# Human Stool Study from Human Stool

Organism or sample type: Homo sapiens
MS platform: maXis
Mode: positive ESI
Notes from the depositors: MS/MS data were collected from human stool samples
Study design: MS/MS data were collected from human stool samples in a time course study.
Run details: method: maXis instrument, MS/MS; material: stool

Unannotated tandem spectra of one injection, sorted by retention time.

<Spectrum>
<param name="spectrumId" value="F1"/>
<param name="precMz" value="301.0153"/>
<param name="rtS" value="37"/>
<mz>186.090 185.082 221.058 108.069 223.057 204.033 107.061 187.093 169.065 219.043 222.060 170.070 159.079 205.036 206.029</mz>
<intensity>100.0 53.0 52.9 31.5 17.8 16.6 14.0 13.5 11.4 7.1 6.0 5.2 4.6 4.6 4.5</intensity>
</Spectrum>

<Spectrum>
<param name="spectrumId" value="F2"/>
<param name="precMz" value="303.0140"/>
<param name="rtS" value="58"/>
<mz>186.090 185.082 221.059 223.055 187.090 219.044 108.070 222.062 107.060 169.060 159.112 204.030 206.030 143.063 170.072 224.061 205.031 107.085 133.069 168.059 164.986 147.079 99.078 136.080 160.123 220.042 108.093 109.064 141.043 206.892 77.877 151.013 227.094 101.986 131.083 145.873</mz>
<intensity>100.0 59.1 45.5 41.3 23.8 23.6 21.7 17.4 15.0 13.7 12.5 11.6 9.6 8.9 8.3 7.4 6.9 6.6 6.6 5.5 5.3 5.1 5.0 5.0 4.8 4.7 4.6 4.6 4.4 4.4 4.3 4.3 4.3 4.2 4.2 4.2</intensity>
</Spectrum>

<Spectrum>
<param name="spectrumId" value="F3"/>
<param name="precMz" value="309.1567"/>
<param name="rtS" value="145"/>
<mz>275.092 181.050 225.077 129.029 231.064 164.047 260.068 173.046 162.049 151.036 134.965 240.138 276.088 253.089 309.160 133.964 153.012 181.078 242.062 181.099 185.082 99.021 146.041 175.062 153.051 194.057 244.038 279.108 129.098 174.095 227.072 137.042 157.104 168.868 206.087 136.079</mz>
<intensity>100.0 85.8 66.6 35.5 34.1 30.2 27.8 20.2 17.6 17.4 17.0 16.5 16.3 15.7 15.5 13.1 12.4 12.4 12.1 12.0 11.8 11.6 11.3 11.3 11.1 11.1 11.1 11.0 10.8 10.8 10.8 10.7 10.7 10.7 10.7 10.5</intensity>
</Spectrum>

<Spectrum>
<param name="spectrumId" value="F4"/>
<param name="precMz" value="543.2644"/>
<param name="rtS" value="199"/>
<mz>279.134 110.071 439.160 510.195 318.189 336.200 195.085 237.134 280.139 393.219 423.199 512.204 229.154 324.125 540.263 201.090 187.072 421.152 187.108 483.205 306.119 308.203 482.200 522.258 107.089 247.112 254.153 166.067 331.657 409.696 167.065 312.067 390.203 329.067 318.364 365.121</mz>
<intensity>100.0 33.7 27.7 27.0 25.9 25.6 23.8 22.3 21.1 18.4 16.5 16.2 15.2 15.2 13.4 13.2 12.0 12.0 11.9 11.3 11.0 10.9 10.8 10.2 10.0 9.9 9.8 9.5 9.5 9.5 9.4 9.4 9.4 9.3 9.0 9.0</intensity>
</Spectrum>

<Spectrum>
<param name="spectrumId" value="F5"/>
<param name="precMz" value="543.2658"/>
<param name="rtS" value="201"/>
<mz>279.133 336.201 110.072 510.192 439.156 280.136 324.128 195.088 482.196 187.071 322.153 182.081 306.118 265.124 237.133 393.224 122.075 511.205 215.140 233.129 150.062 539.233 492.182 292.210</mz>
<intensity>100.0 31.2 29.6 21.8 21.0 19.0 10.7 10.0 8.5 7.5 6.2 6.1 6.0 5.7 5.1 4.9 4.8 4.8 4.6 4.6 4.3 4.2 4.2 4.0</intensity>
</Spectrum>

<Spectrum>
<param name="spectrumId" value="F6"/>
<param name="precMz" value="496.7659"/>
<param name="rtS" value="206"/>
<mz>120.081 186.122 203.117 129.102 251.118 217.117 382.214 279.116 416.234 285.187 158.097 187.110 231.099 317.165 171.146 173.100 244.125 218.121 251.094 256.169 213.158 104.053 488.752 130.069 130.107 197.132 204.118 203.031 255.149 278.121 183.111 285.242 331.693 338.147 331.160 307.141</mz>
<intensity>100.0 83.9 83.6 82.3 70.5 67.0 33.8 28.9 26.5 26.1 25.2 25.0 24.4 23.9 22.2 21.8 21.1 20.3 20.0 19.6 19.2 18.8 18.7 18.1 18.1 17.9 17.9 17.5 17.5 17.2 16.8 16.6 16.6 16.0 15.7 15.1</intensity>
</Spectrum>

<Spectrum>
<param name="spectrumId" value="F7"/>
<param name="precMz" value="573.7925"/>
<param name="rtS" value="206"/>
<mz>217.137 229.155 172.114 216.096 459.190 230.156 218.131 200.107 230.108 215.133 105.068 201.097 242.157 258.141 185.165 416.390 317.181 428.199 489.081 446.193 264.096 397.655 136.967 431.723 153.103 185.175 226.082 246.145 140.121 249.132 286.052 477.211 522.598 201.120 545.332 105.054</mz>
<intensity>100.0 49.8 49.1 26.7 24.4 20.0 19.4 18.8 18.3 17.2 17.0 16.6 16.6 16.4 16.0 16.0 15.7 15.5 15.3 14.9 14.6 14.6 14.2 14.2 14.0 13.8 13.8 13.4 13.2 13.2 13.2 13.2 13.2 13.1 13.1 12.9</intensity>
</Spectrum>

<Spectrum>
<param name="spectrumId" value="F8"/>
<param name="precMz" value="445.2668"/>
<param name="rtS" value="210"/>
<mz>187.108 215.102 231.167 143.116 169.099 188.106 215.135 157.058 216.105 245.183 136.076 279.137 120.079 132.102 187.140 310.104 142.086 373.233 196.909 429.727 314.173 200.147 201.082 231.080 353.158 116.074 110.071 110.128 229.157 306.127 333.238 263.138 340.223 370.037 381.244 246.180</mz>
<intensity>100.0 73.8 28.2 21.1 19.5 18.5 16.6 13.9 13.8 11.6 11.5 11.0 10.8 10.7 10.3 10.1 9.9 9.9 9.2 9.1 8.7 8.6 8.5 7.9 7.6 7.5 7.4 7.4 7.2 7.1 7.1 6.8 6.8 6.8 6.8 6.7</intensity>
</Spectrum>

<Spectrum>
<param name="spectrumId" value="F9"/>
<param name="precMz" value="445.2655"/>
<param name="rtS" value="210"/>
<mz>187.107 215.101 169.098 142.087 231.170 127.088 143.118 129.101 199.182 286.164 216.102 185.166 215.134 268.160 243.130 120.079 202.083 188.118 137.081 201.087 213.164 232.106 288.728 326.936 136.101 405.023 136.075 331.897 371.147 104.099 267.096 188.961 186.116 233.103 353.244 129.059</mz>
<intensity>100.0 95.4 41.2 29.8 27.0 24.7 18.2 15.7 15.1 14.6 14.2 14.0 13.2 13.1 12.1 10.8 10.7 10.3 9.1 9.1 9.0 8.9 8.9 8.9 8.7 8.7 8.6 8.5 8.4 8.3 8.3 8.2 8.1 7.9 7.9 7.8</intensity>
</Spectrum>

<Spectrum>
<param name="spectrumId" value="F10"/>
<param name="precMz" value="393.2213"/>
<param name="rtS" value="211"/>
<mz>136.076 128.109 230.138 311.168 347.187 309.179 329.173 120.079 235.143 233.121 129.105 310.155 227.173 160.095 307.134 355.194 116.882 164.071 154.975 325.146 89.093 209.201 114.091 327.164 108.050 225.038 188.069 203.102 328.164 86.081 180.099 255.177 276.105 268.192 277.080 185.060</mz>
<intensity>100.0 65.9 30.8 30.6 25.6 21.8 20.3 19.8 19.8 19.6 19.2 18.8 18.3 17.7 17.7 17.5 17.3 17.2 17.0 16.4 16.0 16.0 15.9 15.5 15.3 14.7 14.4 14.0 14.0 13.8 13.6 13.6 13.6 13.4 13.4 13.2</intensity>
</Spectrum>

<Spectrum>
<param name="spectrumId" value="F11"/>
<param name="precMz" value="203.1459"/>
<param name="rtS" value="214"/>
<mz>108.082 156.013 147.094 108.046 160.073 185.975 168.105 110.100 135.095 121.089 177.100 146.086 93.056 122.095 178.088 109.084 187.973 201.135 135.113 182.922 132.081 133.079 175.125 139.013 152.958 124.893 183.081 150.092 103.055 129.071 162.007 132.966 149.113 194.101 195.940 126.092</mz>
<intensity>100.0 34.8 28.3 26.6 26.6 23.9 22.9 22.6 22.4 22.2 22.2 22.0 20.1 20.1 19.3 18.4 17.8 17.0 15.9 15.3 15.1 14.9 14.5 14.3 14.3 13.2 13.2 12.8 12.4 12.4 12.4 12.2 12.2 12.0 12.0 11.7</intensity>
</Spectrum>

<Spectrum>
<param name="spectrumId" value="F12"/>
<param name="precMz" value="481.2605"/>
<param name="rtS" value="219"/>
<mz>481.261 120.082 121.082 156.013 129.102 341.230 342.978 342.182 307.018 287.125 267.844 164.073 175.122 232.103 325.224 127.046 251.176 126.091 279.092 231.074 265.083 229.117 245.148 136.077 175.146 358.979 162.012 277.050 290.165 339.040 157.058 158.131 425.226 235.965 314.132 215.139</mz>
<intensity>100.0 32.0 20.6 18.7 17.4 16.6 16.6 16.0 15.3 15.1 14.8 14.4 13.9 13.7 13.7 13.5 13.5 13.3 13.3 13.0 13.0 12.6 12.6 12.5 12.5 12.5 12.3 12.1 12.1 12.1 11.9 11.9 11.7 11.6 11.6 11.4</intensity>
</Spectrum>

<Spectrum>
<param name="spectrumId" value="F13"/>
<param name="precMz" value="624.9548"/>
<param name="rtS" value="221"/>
<mz>622.027 341.184 623.027 196.095 156.010 181.097 196.132 223.106 279.134 217.116 539.999 378.964 462.716 340.069 340.196 342.190 392.927 322.963 276.951 338.122 225.175 476.726 482.529 308.998 266.259 339.239 310.007 308.142 392.192 468.434 377.956 457.931 183.078 106.053 393.970 370.217</mz>
<intensity>100.0 40.0 37.5 22.9 19.5 15.4 13.0 12.7 12.7 12.1 11.9 11.2 11.2 10.9 10.8 10.8 10.7 10.2 9.4 9.4 9.0 8.8 8.8 8.7 8.5 8.3 8.2 8.1 8.1 8.1 8.0 8.0 7.9 7.7 7.7 7.6</intensity>
</Spectrum>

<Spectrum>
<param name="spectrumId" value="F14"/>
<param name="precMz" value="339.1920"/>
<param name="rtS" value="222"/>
<mz>196.097 181.098 136.075 197.081 163.086 229.159 181.132 151.075 135.091 137.081 188.068 182.084 176.065 120.079 217.100 199.080 255.101 159.092 195.143 292.149 156.010 323.163 180.105 183.083 126.091 182.107 136.111 173.129 204.078 166.089 265.112 109.058 127.075 165.062 154.091 212.129</mz>
<intensity>100.0 53.7 30.8 25.4 22.6 18.7 18.0 17.6 11.7 11.2 11.2 11.0 10.8 10.4 10.3 9.8 9.7 9.2 9.1 9.1 8.9 8.4 8.1 8.1 7.4 7.4 7.3 7.3 7.0 6.7 6.7 6.5 6.4 6.4 6.3 6.3</intensity>
</Spectrum>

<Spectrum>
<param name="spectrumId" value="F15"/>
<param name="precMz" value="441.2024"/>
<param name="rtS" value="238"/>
<mz>441.202 229.152 129.104 426.175 187.142 110.077 295.037 130.062 141.073 229.114 153.100 427.184 183.147 215.137 257.003 247.129 115.084 174.129 418.177 396.172 391.091 121.073 150.064 234.240 364.123 227.121 257.140 120.080 140.084 184.021 230.137 230.169 277.984 148.054 221.129 412.219</mz>
<intensity>100.0 26.7 21.1 19.1 12.6 10.8 9.9 9.7 9.7 9.5 9.4 9.4 8.9 8.8 8.6 8.4 8.1 8.0 7.9 7.8 7.7 7.6 7.6 7.5 7.5 7.4 7.4 7.3 7.3 7.3 7.3 7.3 7.3 7.2 7.2 7.2</intensity>
</Spectrum>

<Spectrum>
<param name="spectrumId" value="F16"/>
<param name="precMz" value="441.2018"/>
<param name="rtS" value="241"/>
<mz>441.201 426.176 215.139 382.152 427.183 397.175 395.157 233.162 381.139 129.102 120.081 425.164 232.124 230.156 173.054 235.105 136.077 261.120 383.158 229.156 398.173 233.091 223.151 340.211 203.099 282.122 216.139 338.121 354.152 170.058 226.085 227.172 364.141 396.168 199.179 370.090</mz>
<intensity>100.0 23.9 20.5 14.2 11.5 9.4 6.7 6.4 6.4 6.4 6.1 5.2 5.0 4.7 4.5 4.5 4.3 4.3 4.3 4.2 4.2 4.0 3.9 3.9 3.8 3.8 3.7 3.7 3.7 3.6 3.6 3.6 3.6 3.6 3.4 3.4</intensity>
</Spectrum>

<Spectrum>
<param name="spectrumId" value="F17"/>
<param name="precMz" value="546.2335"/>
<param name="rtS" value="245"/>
<mz>487.158 488.161 215.135 489.167 136.076 103.041 159.115 352.096 157.050 120.079 182.127 321.131 546.226 201.124 414.122 279.120 355.114 490.155 427.134 203.059 488.233 309.044 346.144 229.153 303.119 470.325 383.111 355.232 367.108 402.658 341.254 259.063 356.119 197.029 282.994 151.027</mz>
<intensity>100.0 62.9 16.0 12.1 10.5 10.2 10.0 9.0 9.0 8.8 8.3 8.1 7.9 7.7 7.5 7.5 7.4 7.3 7.1 6.8 6.8 6.7 6.7 6.5 6.4 6.4 6.3 6.1 6.1 6.1 6.0 5.9 5.9 5.8 5.8 5.7</intensity>
</Spectrum>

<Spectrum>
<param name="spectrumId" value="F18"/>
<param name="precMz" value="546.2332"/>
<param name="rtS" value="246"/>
<mz>487.160 488.160 103.041 225.074 427.133 546.233 489.166 157.050 289.068 411.113 229.150 189.119 187.110 173.124 197.127 120.078 283.121 414.121 136.076</mz>
<intensity>100.0 23.7 11.3 10.7 8.4 7.5 6.9 6.1 5.5 4.7 4.7 4.6 4.6 4.5 4.5 4.4 4.3 4.2 4.0</intensity>
</Spectrum>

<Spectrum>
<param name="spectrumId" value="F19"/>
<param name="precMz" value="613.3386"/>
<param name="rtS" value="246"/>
<mz>613.340 201.121 387.221 120.081 136.072 198.127 211.108 313.213 124.042 313.186 298.178 333.110 215.140 523.130 360.796 330.684 207.124 240.134 142.104 360.136 496.694 461.938 157.098 392.239 313.097 361.091 453.547 460.145 587.741 199.079 299.062 138.077 178.137 235.113 455.138 289.021</mz>
<intensity>100.0 29.2 19.4 15.9 15.6 15.0 14.9 13.8 13.5 13.0 12.5 12.4 11.7 11.7 11.4 11.3 11.0 11.0 10.7 10.4 10.4 10.3 10.2 10.2 10.0 10.0 9.9 9.9 9.9 9.7 9.6 9.5 9.5 9.5 9.5 9.3</intensity>
</Spectrum>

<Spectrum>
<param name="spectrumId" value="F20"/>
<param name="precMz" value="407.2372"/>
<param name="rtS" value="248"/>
<mz>136.075 120.081 339.214 250.103 197.129 279.050 341.268 249.126 230.139 128.109 201.090 183.148 125.071 321.150 249.158 110.073 174.109 327.179 341.236 186.091 324.665 159.093 287.201 211.105 343.063 266.116 323.684 152.143 171.170 179.018 311.141 172.079 279.973 213.129 227.178 293.976</mz>
<intensity>100.0 51.5 19.7 18.7 18.6 18.2 18.1 17.7 17.6 16.9 16.9 16.6 16.4 16.4 15.6 14.7 14.2 13.9 13.9 13.7 13.7 13.2 13.0 12.5 12.4 12.2 12.0 11.9 11.7 11.7 11.7 11.5 11.5 11.4 11.4 11.4</intensity>
</Spectrum>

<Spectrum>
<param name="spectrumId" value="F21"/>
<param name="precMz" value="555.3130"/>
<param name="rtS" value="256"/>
<mz>229.153 215.137 129.104 136.075 182.081 230.155 197.174 253.054 120.082 199.181 386.206 213.088 369.165 145.108 465.233 541.260 258.100 464.730 151.043 244.063 199.111 331.064 110.073 185.052 237.166 132.089 153.110 476.430 516.052 283.071 355.098 495.242 165.105 182.984 337.204 225.028</mz>
<intensity>100.0 39.4 34.9 25.0 23.2 21.3 17.4 16.4 15.8 15.8 14.6 14.3 14.3 13.6 13.6 13.5 13.3 13.1 13.0 13.0 12.8 12.6 12.4 12.4 12.4 12.3 12.3 12.3 12.3 12.1 12.1 12.1 11.9 11.8 11.8 11.6</intensity>
</Spectrum>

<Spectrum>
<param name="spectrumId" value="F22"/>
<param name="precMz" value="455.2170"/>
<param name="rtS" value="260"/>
<mz>455.216 440.192 439.185 441.195 425.168 396.167 411.189 395.155 410.183 164.069 409.177 276.146 352.138 220.098 301.155 442.215 397.175 225.088 269.125 120.079 394.183 344.219 143.114 331.115 413.194 359.259 228.140 261.114 351.180 339.217 348.047 240.129 379.174 205.133 350.126 368.242</mz>
<intensity>100.0 25.7 10.9 6.6 4.8 4.4 4.4 4.3 4.2 3.3 3.2 3.1 2.8 2.7 2.6 2.6 2.4 2.3 2.3 2.2 2.2 2.1 2.0 2.0 2.0 2.0 2.0 2.0 2.0 1.9 1.9 1.9 1.8 1.8 1.8 1.8</intensity>
</Spectrum>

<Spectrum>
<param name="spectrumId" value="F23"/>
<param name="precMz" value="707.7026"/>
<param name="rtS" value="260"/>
<mz>217.133 172.112 129.104 211.145 218.140 120.081 453.283 377.186 297.108 186.124 255.103 229.156 314.163 481.279 244.087 360.156 582.275 490.221 173.126 317.161 378.164 663.374 231.050 459.731 245.127 351.187 489.256 629.345 423.166 94.857 705.397 285.197 441.281 674.388 175.985 167.031</mz>
<intensity>100.0 59.4 36.0 35.4 33.6 31.6 30.4 29.4 27.6 25.2 25.2 23.0 22.0 22.0 20.4 19.6 19.6 19.4 19.2 18.8 18.8 18.8 18.6 18.4 18.2 18.2 18.0 17.8 17.6 16.8 16.8 16.6 16.6 16.6 16.0 15.4</intensity>
</Spectrum>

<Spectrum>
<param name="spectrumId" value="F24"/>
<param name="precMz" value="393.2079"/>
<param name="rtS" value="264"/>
<mz>351.169 190.085 118.066 164.070 391.187 120.082 327.163 347.170 144.083 95.046 130.064 266.038 335.167 146.104 309.154 184.997 187.115 285.171 213.872 303.185 173.086 170.914 338.215 227.090 324.947 331.212 125.056 346.191 250.089 162.090 368.100 162.908 136.008 149.023 249.176 211.102</mz>
<intensity>100.0 80.7 28.5 26.1 23.6 16.0 15.6 15.6 14.6 14.2 13.6 12.9 12.7 12.2 11.1 10.6 10.4 10.4 9.9 9.8 9.2 9.0 9.0 8.8 8.8 8.8 8.7 8.7 8.5 8.4 8.4 8.3 8.2 8.2 8.2 8.0</intensity>
</Spectrum>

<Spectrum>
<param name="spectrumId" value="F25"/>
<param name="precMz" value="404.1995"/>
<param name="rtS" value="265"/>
<mz>404.202 120.081 136.073 261.044 234.075 233.066 302.028 223.100 173.129 98.878 171.070 207.126 109.054 184.047 104.058 197.109 253.162 363.746 245.066 157.978 376.271 203.061 225.025 333.977 210.155 242.125 320.173 323.844 185.091 377.070 137.083 190.976 278.099 297.222 144.075 155.084</mz>
<intensity>100.0 27.9 24.6 24.4 23.3 20.3 18.8 17.5 17.1 16.6 16.4 16.2 15.8 15.8 15.6 15.6 15.6 15.6 15.3 14.7 14.7 14.5 14.5 14.5 14.3 14.3 14.3 14.3 14.0 13.8 13.6 13.6 13.6 13.6 13.4 13.4</intensity>
</Spectrum>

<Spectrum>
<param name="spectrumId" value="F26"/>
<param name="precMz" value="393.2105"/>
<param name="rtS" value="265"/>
<mz>190.084 351.165 120.081 271.119 205.132 118.066 347.185 327.160 329.174 132.043 130.066 110.073 162.092 311.171 166.093 304.115 220.929 325.172 275.150 347.112 98.022 376.202 207.102 130.086 117.069 148.073 173.094 151.020 305.209 235.118 167.996 286.142 145.014 152.110 251.973 348.127</mz>
<intensity>100.0 95.4 43.5 38.1 31.2 29.5 28.3 28.1 24.3 23.5 20.0 19.6 19.2 18.8 17.9 16.5 16.1 16.1 15.3 15.1 14.8 14.8 14.6 14.4 14.2 14.2 14.2 14.0 14.0 13.8 13.4 13.4 13.0 13.0 13.0 13.0</intensity>
</Spectrum>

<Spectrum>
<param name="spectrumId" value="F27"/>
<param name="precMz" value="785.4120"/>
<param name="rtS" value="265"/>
<mz>785.410 243.104 667.253 516.209 654.636 306.146 464.147 266.998 650.544 101.082 528.365 495.568 454.376 159.078 506.258 696.600 133.064 509.013 676.559 321.156 528.091 534.708 601.130 651.294 187.104 376.032 429.206 460.408 737.204 321.124 158.101 243.132 281.073 436.380 465.060 616.027</mz>
<intensity>100.0 15.6 13.6 13.5 12.2 12.1 12.1 11.8 11.8 11.5 11.5 11.3 11.1 10.8 10.8 10.8 10.7 10.5 10.5 10.4 10.4 10.2 10.2 10.1 9.9 9.9 9.9 9.9 9.9 9.8 9.6 9.6 9.6 9.6 9.6 9.6</intensity>
</Spectrum>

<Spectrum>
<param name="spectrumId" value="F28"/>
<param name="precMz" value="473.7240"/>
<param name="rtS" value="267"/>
<mz>120.081 230.114 195.086 423.195 178.059 110.073 130.067 210.104 297.138 328.104 148.085 269.136 167.093 129.104 178.129 284.121 251.148 231.117 159.093 290.164 261.116 366.172 358.078 213.086 342.151 229.154 270.066 455.237 165.059 187.145 424.206 372.806 245.114 389.170 345.156 235.152</mz>
<intensity>100.0 65.0 55.9 42.1 40.2 34.8 26.4 24.1 23.4 23.4 20.5 20.5 20.0 18.5 18.3 17.8 17.5 17.3 17.0 16.8 16.5 16.0 15.7 15.5 15.3 15.0 14.3 13.8 13.5 13.5 13.5 13.0 12.8 12.6 12.5 12.3</intensity>
</Spectrum>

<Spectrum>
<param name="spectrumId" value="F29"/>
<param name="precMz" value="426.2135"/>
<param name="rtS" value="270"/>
<mz>426.211 166.084 331.220 177.101 120.087 147.044 424.209 245.182 331.298 210.937 130.070 321.120 383.236 126.042 323.172 379.185 220.156 273.103 146.163 181.992 265.069 404.142 331.179 343.651 419.685 157.083 210.122 284.051 424.249 209.128 226.079 242.107 256.142 423.705 244.115 258.122</mz>
<intensity>100.0 21.7 18.1 17.9 15.9 15.2 14.9 14.2 12.3 11.3 10.6 10.6 10.6 10.5 10.5 10.3 10.2 10.2 9.9 9.9 9.9 9.9 9.8 9.8 9.8 9.6 9.6 9.6 9.5 9.3 9.3 9.3 9.3 9.3 9.2 9.2</intensity>
</Spectrum>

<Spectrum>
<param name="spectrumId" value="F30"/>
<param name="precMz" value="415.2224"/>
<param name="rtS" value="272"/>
<mz>165.055 357.126 288.123 251.093 120.079 121.028 271.085 194.115 129.103 183.067 267.132 313.276 113.063 345.045 207.064 170.005 209.992 236.123 227.054 147.964 254.095 371.077 209.057 235.153 340.020 374.030 99.044 171.112 226.187 230.153 319.218 348.047 192.105 192.990 280.128 112.991</mz>
<intensity>100.0 40.8 32.3 30.6 22.3 22.3 22.1 21.7 20.8 18.3 18.1 17.4 16.8 16.6 16.4 16.0 16.0 15.5 15.3 15.1 14.9 14.9 14.7 14.7 14.7 14.7 14.5 14.5 14.5 14.5 14.5 14.5 14.3 14.3 14.3 14.0</intensity>
</Spectrum>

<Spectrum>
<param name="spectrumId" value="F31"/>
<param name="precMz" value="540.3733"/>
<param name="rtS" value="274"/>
<mz>229.154 185.164 213.160 215.137 136.074 328.216 186.163 169.142 197.126 312.223 273.120 164.067 187.101 214.163 263.141 157.095 230.157 183.146 236.141 120.083 300.060 333.092 156.103 150.060 373.670 438.710 247.102 195.078 104.052 186.127 324.137 417.144 460.153 266.158 360.120 129.104</mz>
<intensity>100.0 54.4 46.3 21.9 14.0 12.1 11.0 10.6 10.5 10.5 10.2 10.0 9.8 9.5 9.3 9.0 8.9 8.7 8.4 7.8 7.8 7.8 7.7 7.4 7.4 7.4 7.3 7.2 7.1 7.1 7.1 7.0 7.0 6.9 6.9 6.8</intensity>
</Spectrum>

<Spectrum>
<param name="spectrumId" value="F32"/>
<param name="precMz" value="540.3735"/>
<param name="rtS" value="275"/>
<mz>229.154 213.157 185.164 230.160 217.098 214.159 183.150 218.137 202.084 328.222 343.161 120.080 183.115 130.084 215.134 359.154 136.078 392.148 143.118 200.153 409.152 437.222 232.100 371.104 110.075 244.125 137.081 201.084 433.191 210.092 297.087 393.192 407.185 428.688 237.123 291.167</mz>
<intensity>100.0 38.9 34.0 31.5 18.5 17.3 16.3 15.1 13.9 13.6 13.1 12.7 12.6 12.3 12.1 11.8 11.7 11.7 11.1 10.1 10.1 9.9 9.8 9.8 9.5 9.5 9.4 9.4 9.4 9.3 9.3 9.3 9.3 9.3 9.1 9.1</intensity>
</Spectrum>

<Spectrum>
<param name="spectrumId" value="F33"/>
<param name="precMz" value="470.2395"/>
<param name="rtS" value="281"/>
<mz>470.235 391.194 210.110 454.203 129.100 152.071 301.164 132.103 227.110 383.268 376.669 347.168 173.129 382.179 282.168 356.050 217.117 202.131 208.035 189.059 269.743 104.113 110.066 392.143 328.119 246.154 242.184 331.917 342.422 169.131 276.113 376.192 156.036 235.198 264.112 272.128</mz>
<intensity>100.0 22.5 19.8 16.7 16.3 16.0 15.7 15.6 14.8 14.4 12.4 12.3 12.1 12.1 11.6 11.6 11.4 11.3 11.3 11.1 11.1 11.0 11.0 11.0 10.8 10.5 10.4 10.2 10.2 10.1 10.1 10.1 9.9 9.9 9.9 9.9</intensity>
</Spectrum>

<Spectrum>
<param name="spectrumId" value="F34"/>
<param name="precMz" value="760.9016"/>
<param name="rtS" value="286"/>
<mz>201.123 219.132 129.102 217.077 200.104 229.116 429.242 159.093 315.164 498.222 257.127 528.278 751.897 118.090 186.086 498.255 136.075 173.126 531.332 129.065 230.118 429.215 695.470 517.277 552.289 471.255 544.795 566.793 581.302 516.324 547.043 608.347 480.574 429.202 226.135 459.067</mz>
<intensity>100.0 41.8 29.7 23.7 23.3 21.3 21.1 16.4 16.4 16.1 14.9 14.6 14.6 14.5 14.0 14.0 13.5 13.5 13.5 13.2 13.2 12.7 12.7 12.6 12.3 12.0 12.0 12.0 12.0 11.9 11.6 11.6 11.4 11.3 11.1 11.1</intensity>
</Spectrum>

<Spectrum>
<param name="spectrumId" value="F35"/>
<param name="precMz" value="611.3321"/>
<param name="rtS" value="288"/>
<mz>611.332 486.259 345.180 470.267 487.260 346.183 608.816 344.162 608.320 305.158 173.129 609.325 471.272 531.264 472.270 343.158 350.194 175.105 210.105 215.139 375.102 287.148 607.686 223.116 247.160 493.714 98.060 425.308 238.015 315.146 384.237 171.144 417.222 545.246 338.966 517.970</mz>
<intensity>100.0 67.0 55.2 44.9 28.2 25.7 19.5 14.9 14.2 12.9 12.2 11.6 11.0 10.5 10.3 10.2 10.1 9.8 9.4 9.4 9.4 9.1 8.9 8.3 8.2 8.2 8.1 8.1 7.9 7.8 7.8 7.6 7.6 7.6 7.5 7.5</intensity>
</Spectrum>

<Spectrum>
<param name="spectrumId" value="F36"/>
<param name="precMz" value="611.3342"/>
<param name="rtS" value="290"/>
<mz>611.341 345.178 470.265 486.264 471.265 344.176 608.824 350.183 187.107 347.159 129.104 487.261 110.072 609.321 536.306 346.186 297.128 263.116 133.085 509.136 166.086 129.064 142.082 257.124 492.032 171.118 177.120 479.315 149.062 288.143 305.155 517.270 130.086 133.063 182.060 301.211</mz>
<intensity>100.0 76.5 66.5 37.3 33.7 23.4 18.4 17.6 15.2 14.8 14.2 13.7 13.0 12.8 12.7 12.0 11.8 11.7 11.5 11.5 11.4 10.8 10.8 10.7 10.7 10.6 10.6 10.6 10.4 10.3 10.3 10.3 10.1 10.1 10.1 10.1</intensity>
</Spectrum>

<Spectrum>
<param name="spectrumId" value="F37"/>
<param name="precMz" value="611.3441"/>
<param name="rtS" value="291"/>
<mz>611.339 470.263 345.180 486.258 471.263 487.258 346.182 133.086 166.085 136.075 180.101 229.151 155.069 131.072 332.188 595.224 472.271 142.086 292.057 609.340 279.151 303.180 608.823 111.046 139.074 609.306 134.085 267.100 344.171 370.129 591.304 602.859 129.102 488.252 252.075 331.697</mz>
<intensity>100.0 88.9 80.7 73.7 33.8 22.3 21.9 14.8 13.7 12.2 11.1 11.1 9.9 7.9 7.4 7.2 7.1 7.0 7.0 7.0 7.0 6.8 6.7 6.5 6.5 6.1 6.0 5.5 5.5 5.5 5.4 5.4 5.3 5.3 5.3 5.3</intensity>
</Spectrum>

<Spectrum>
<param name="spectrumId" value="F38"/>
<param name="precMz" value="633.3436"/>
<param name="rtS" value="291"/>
<mz>633.335 631.328 261.128 630.829 301.123 159.091 120.079 463.254 393.382 630.334 305.157 136.078 437.226 631.813 349.185 303.127 355.163 628.116 153.051 481.269 329.172 338.655 466.272 169.016 232.127 376.659 152.054 379.418 371.173 393.208 435.005 453.395 166.052 545.770 185.101 350.148</mz>
<intensity>100.0 31.1 16.1 15.7 12.5 12.4 11.9 11.9 11.4 11.4 11.1 10.7 10.7 10.4 10.3 9.4 9.2 9.1 8.9 8.8 8.6 8.5 8.5 8.3 8.2 8.2 8.1 8.0 7.8 7.8 7.8 7.6 7.5 7.5 7.4 7.4</intensity>
</Spectrum>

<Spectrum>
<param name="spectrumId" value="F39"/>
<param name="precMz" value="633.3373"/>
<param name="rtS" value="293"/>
<mz>633.338 133.086 177.111 630.831 437.238 630.321 631.327 393.208 230.109 306.164 438.246 186.083 342.194 337.182 217.107 315.132 630.409 457.254 274.106 173.080 155.075 343.166 525.298 136.085 484.162 170.058 209.229 291.164 387.471 194.094 303.146 404.734 495.249 199.190 419.242 191.084</mz>
<intensity>100.0 29.9 21.1 19.4 16.7 15.8 15.3 14.5 13.8 13.3 13.1 12.9 12.0 11.8 11.7 11.7 10.1 9.8 9.5 9.4 9.2 9.2 9.1 8.9 8.7 8.5 8.5 8.5 8.5 8.4 8.4 8.2 8.2 8.1 8.0 7.8</intensity>
</Spectrum>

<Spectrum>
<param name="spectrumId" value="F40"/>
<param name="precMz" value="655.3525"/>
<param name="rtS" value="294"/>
<mz>655.347 652.341 243.123 437.238 481.273 349.178 133.084 120.083 373.167 137.061 183.110 261.132 177.111 305.153 569.306 525.280 301.122 494.185 535.283 101.069 550.861 119.054 136.072 233.072 348.151 323.170 393.206 288.129 313.118 366.223 571.314 203.104 409.330 630.834 215.139 448.165</mz>
<intensity>100.0 33.9 17.3 17.3 15.9 15.7 13.8 12.0 11.5 11.2 11.2 10.4 10.1 9.8 9.6 9.5 9.4 8.8 8.8 8.7 8.6 8.5 8.4 8.4 8.4 8.2 8.2 7.7 7.7 7.7 7.7 7.6 7.6 7.6 7.4 7.4</intensity>
</Spectrum>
